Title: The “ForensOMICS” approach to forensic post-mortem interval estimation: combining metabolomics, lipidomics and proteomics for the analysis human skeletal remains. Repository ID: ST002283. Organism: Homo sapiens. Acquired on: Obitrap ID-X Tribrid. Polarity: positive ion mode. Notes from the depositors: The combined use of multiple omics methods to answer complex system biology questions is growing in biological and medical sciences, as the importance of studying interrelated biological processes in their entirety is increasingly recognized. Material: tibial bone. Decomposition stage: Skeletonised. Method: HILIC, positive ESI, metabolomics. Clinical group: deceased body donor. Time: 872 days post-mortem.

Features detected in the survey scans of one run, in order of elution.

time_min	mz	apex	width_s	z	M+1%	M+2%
3.89	506.2597	4.6e4	5	-	-	-
3.90	370.2084	6.7e4	6	-	-	-
3.90	142.1222	6.3e4	5	-	-	-
3.91	392.1905	6.9e4	8	-	-	-
3.92	334.2217	2.0e5	5	1	13	-
3.92	173.4605	1.4e5	3	-	-	-
3.92	538.3434	8.7e4	2	-	-	-
3.92	333.2993	5.3e4	17	-	-	-
3.92	158.1536	5.2e4	6	-	-	-
3.92	152.0702	4.9e4	8	-	-	-
3.92	201.1229	4.5e4	5	-	-	-
3.92	180.1014	4.5e4	8	-	-	-
3.92	146.1171	4.4e4	5	-	-	-
3.92	251.0997	4.3e4	10	-	-	-
3.92	213.1592	4.2e4	8	-	-	-
3.92	218.1746	4.2e4	6	-	-	-
3.92	196.1256	3.8e4	45	-	-	-
3.92	183.0759	3.5e4	4	-	-	-
3.92	200.1026	3.3e4	5	-	-	-
3.93	123.0913	4.9e4	4	-	-	-
3.94	222.0844	1.6e5	5	-	-	-
3.94	421.1691	1.1e5	5	-	-	-
3.94	245.0949	1.0e5	5	-	-	-
3.94	269.1966	5.0e4	5	-	-	-
3.95	115.0499	1.3e5	6	-	-	-
3.95	366.1747	8.4e4	7	-	-	-
3.95	177.0242	6.3e4	6	-	-	-
3.95	399.1872	5.8e4	5	-	-	-
3.95	133.0604	5.0e4	5	-	-	-
3.95	181.0967	3.9e4	4	-	-	-
3.96	327.1656	6.5e4	7	-	-	-
3.96	174.0869	4.7e4	5	-	-	-
3.98	159.0760	4.9e4	5	-	-	-
3.98	230.1745	3.6e4	9	-	-	-
4.00	564.0708	4.2e4	11	-	-	-
4.01	144.0804	2.0e5	5	-	-	-
4.01	800.0573	1.6e5	2	1	23	-
4.01	756.5325	1.3e5	4	-	-	-
4.01	113.1070	1.2e5	5	-	-	-
4.01	821.5691	1.1e5	5	-	-	-
4.01	880.1119	1.0e5	2	-	-	-
4.01	949.7207	9.7e4	13	1	39	-
4.01	778.5458	8.1e4	17	-	-	-
4.01	740.4625	7.6e4	10	1	30	-
4.01	266.1105	6.8e4	6	-	-	-
4.01	368.2411	6.8e4	20	-	-	-
4.01	217.1049	6.5e4	2	-	-	-
4.01	636.4448	6.2e4	12	-	-	-
4.01	612.4251	5.4e4	3	-	-	-
4.01	757.0340	5.4e4	3	-	-	-
4.01	226.1181	5.2e4	6	-	-	-
4.01	554.3924	5.2e4	3	-	-	-
4.01	844.5856	5.2e4	5	-	-	-
4.01	539.7172	4.9e4	13	-	-	-
4.01	386.2537	4.8e4	9	-	-	-
4.01	967.6622	4.1e4	5	-	-	-
4.01	776.4849	4.0e4	10	-	-	-
4.01	375.3469	3.8e4	8	-	-	-
4.01	906.6980	3.8e4	22	-	-	-
4.01	701.5592	3.6e4	15	-	-	-
4.01	550.9196	3.6e4	40	-	-	-
4.01	363.3102	3.4e4	25	-	-	-
4.02	201.1593	1.0e5	5	-	-	-
4.02	696.4362	1.0e5	20	-	-	-
4.02	858.6000	6.8e4	6	-	-	-
4.02	732.4600	5.7e4	3	-	-	-
4.02	864.0370	4.9e4	5	-	-	-
4.02	489.8153	4.5e4	4	-	-	-
4.02	842.0235	4.0e4	18	-	-	-
4.02	945.6500	3.7e4	27	-	-	-
4.03	225.1229	4.5e4	5	-	-	-
4.05	167.0733	2.0e5	5	-	-	-
4.05	274.2007	1.6e5	6	-	-	-
4.05	611.3868	5.6e4	8	-	-	-
4.07	888.1097	3.6e4	35	-	-	-
4.10	555.3125	6.8e4	6	-	-	-
4.11	158.0243	9.5e4	5	-	-	-
4.12	203.1386	3.4e5	7	1	8	-
4.12	153.0631	9.7e4	4	-	-	-
4.12	114.0546	9.0e4	5	-	-	-
4.13	101.0594	1.7e5	4	-	-	-
4.14	128.0815	6.2e4	5	-	-	-
4.14	180.0876	4.9e4	6	-	-	-
4.15	161.1047	1.5e5	5	-	-	-
4.15	593.0876	9.9e4	6	-	-	-
4.15	524.7075	6.8e4	4	3	61	-
4.15	241.1541	6.6e4	7	-	-	-
4.15	641.7762	4.6e4	6	-	-	-
4.15	379.2488	4.3e4	30	-	-	-
4.15	380.3370	4.3e4	22	-	-	-
4.15	885.5484	3.6e4	6	2	97	-
4.15	655.0794	3.5e4	6	-	-	-
4.17	729.5908	6.6e4	2	-	-	-
4.17	258.2058	6.0e4	5	-	-	-
4.17	820.5082	4.3e4	4	-	-	-
4.17	578.7465	3.9e4	13	-	-	-
4.17	697.4391	3.8e4	6	-	-	-
4.17	328.1965	3.4e4	4	-	-	-
4.18	270.1442	1.6e5	4	-	-	-
4.18	731.4574	1.6e5	5	-	-	-
4.18	668.4807	1.4e5	13	-	-	-
4.18	578.4130	9.8e4	7	-	-	-
4.18	521.3344	9.7e4	8	-	-	-
4.18	292.1266	9.1e4	6	-	-	-
4.18	582.0359	7.7e4	9	-	-	-
4.18	349.1829	7.6e4	4	-	-	-
4.18	506.3916	7.5e4	8	-	-	-
4.18	646.9690	6.9e4	6	-	-	-
4.18	393.2095	6.3e4	2	-	-	-
4.18	735.0216	6.2e4	4	-	-	-
4.18	257.1855	5.1e4	9	-	-	-
4.18	511.8282	5.0e4	5	-	-	-
4.18	887.6071	5.0e4	14	1	66	-
4.18	863.5352	4.6e4	7	-	-	-
4.18	242.1170	4.6e4	4	-	-	-
4.18	305.3025	4.3e4	13	-	-	-
4.18	837.0888	4.2e4	10	-	-	-
4.18	784.4883	4.0e4	21	-	-	-
4.18	627.1003	4.0e4	9	-	-	-
4.18	543.3390	3.7e4	21	-	-	-
4.18	688.4838	3.7e4	5	-	-	-
4.18	182.0920	3.6e4	2	-	-	-
4.20	140.0815	1.6e5	5	-	-	-
4.20	133.0314	4.4e4	3	-	-	-
4.21	386.2535	4.8e4	7	-	-	-
4.22	188.1640	1.6e5	6	-	-	-
4.22	201.1229	9.5e4	6	-	-	-
4.23	145.0968	3.4e5	23	-	-	-
4.23	173.4596	1.7e5	6	-	-	-
4.23	195.0872	1.1e5	4	-	-	-
4.23	197.1279	9.5e4	6	-	-	-
4.23	174.1484	8.3e4	7	-	-	-
4.23	196.0963	7.7e4	7	-	-	-
4.23	665.7951	7.4e4	3	-	-	-
4.23	300.1547	6.6e4	12	-	-	-
4.23	508.9933	6.3e4	6	-	-	-
4.23	139.0473	5.9e4	4	-	-	-
4.23	298.1851	4.4e4	9	-	-	-
4.23	445.7890	3.9e4	6	-	-	-
4.25	211.0085	4.9e4	9	-	-	-
4.25	268.1536	4.3e4	6	-	-	-
4.26	755.5293	2.9e5	9	-	-	-
4.26	201.1340	2.7e5	4	-	-	-
4.26	196.0687	1.9e5	6	-	-	-
4.26	187.1436	1.3e5	5	-	-	-
4.26	775.4831	1.3e5	3	-	-	-
4.26	592.4184	1.2e5	20	-	-	-
4.26	902.1251	1.0e5	2	-	-	-
4.26	467.3003	1.0e5	4	-	-	-
4.26	567.0258	1.0e5	14	-	-	-
4.26	508.4561	9.4e4	3	-	-	-
4.26	536.4021	8.3e4	5	-	-	-
4.26	538.3438	8.2e4	3	-	-	-
4.26	514.3894	7.1e4	4	-	-	-
4.26	523.6685	6.6e4	5	-	-	-
4.26	815.0757	6.4e4	5	-	-	-
4.26	178.1222	5.8e4	16	-	-	-
4.26	519.0414	5.5e4	5	-	-	-
4.26	602.9431	5.1e4	7	-	-	-
4.26	864.5295	4.1e4	5	-	-	-
4.26	156.0763	4.0e4	5	-	-	-
4.26	881.1158	3.7e4	3	-	-	-
4.26	798.4996	3.3e4	9	-	-	-
4.28	627.4348	6.0e4	5	-	-	-
4.28	567.6949	5.9e4	5	-	-	-
4.28	909.6207	4.6e4	10	-	-	-
4.28	199.1435	4.0e4	5	-	-	-
4.28	479.2554	3.8e4	3	-	-	-
4.28	666.1297	3.8e4	11	-	-	-
4.28	669.3227	3.6e4	6	-	-	-
4.28	464.6331	3.6e4	10	-	-	-
4.28	312.1545	3.4e4	6	-	-	-
4.28	177.0241	3.4e4	2	-	-	-
4.29	641.7758	3.8e4	9	-	-	-
4.29	277.1276	3.4e4	8	-	-	-
4.32	194.1170	4.8e5	6	-	-	-
4.32	201.1956	1.1e5	5	-	-	-
4.32	479.3086	9.0e4	13	-	-	-
4.32	256.1900	7.3e4	5	-	-	-
4.32	184.1327	5.7e4	7	-	-	-
4.32	103.0863	5.0e4	16	-	-	-
4.32	578.7451	5.0e4	7	-	-	-
4.32	467.8021	4.7e4	13	-	-	-
4.32	179.0632	4.1e4	13	-	-	-
4.32	357.1765	3.4e4	5	-	-	-
4.34	118.1220	9.7e4	2	-	-	-
4.35	173.4588	2.0e5	3	-	-	-
4.35	208.1326	1.3e5	5	-	-	-
4.35	533.3396	1.1e5	7	-	-	-
4.35	489.3134	1.0e5	4	2	35	-
4.35	534.3869	7.4e4	3	-	-	-
4.35	103.9552	4.9e4	19	-	-	-
4.35	637.1129	4.4e4	27	-	-	-
4.35	379.2488	4.0e4	10	-	-	-
4.36	533.7167	1.6e5	2	-	-	-
4.36	344.2425	7.2e4	9	-	-	-
4.36	469.8612	6.1e4	3	-	-	-
4.36	539.7167	4.9e4	5	-	-	-
4.36	123.9640	4.7e4	3	-	-	-
4.38	687.9322	1.8e5	2	-	-	-
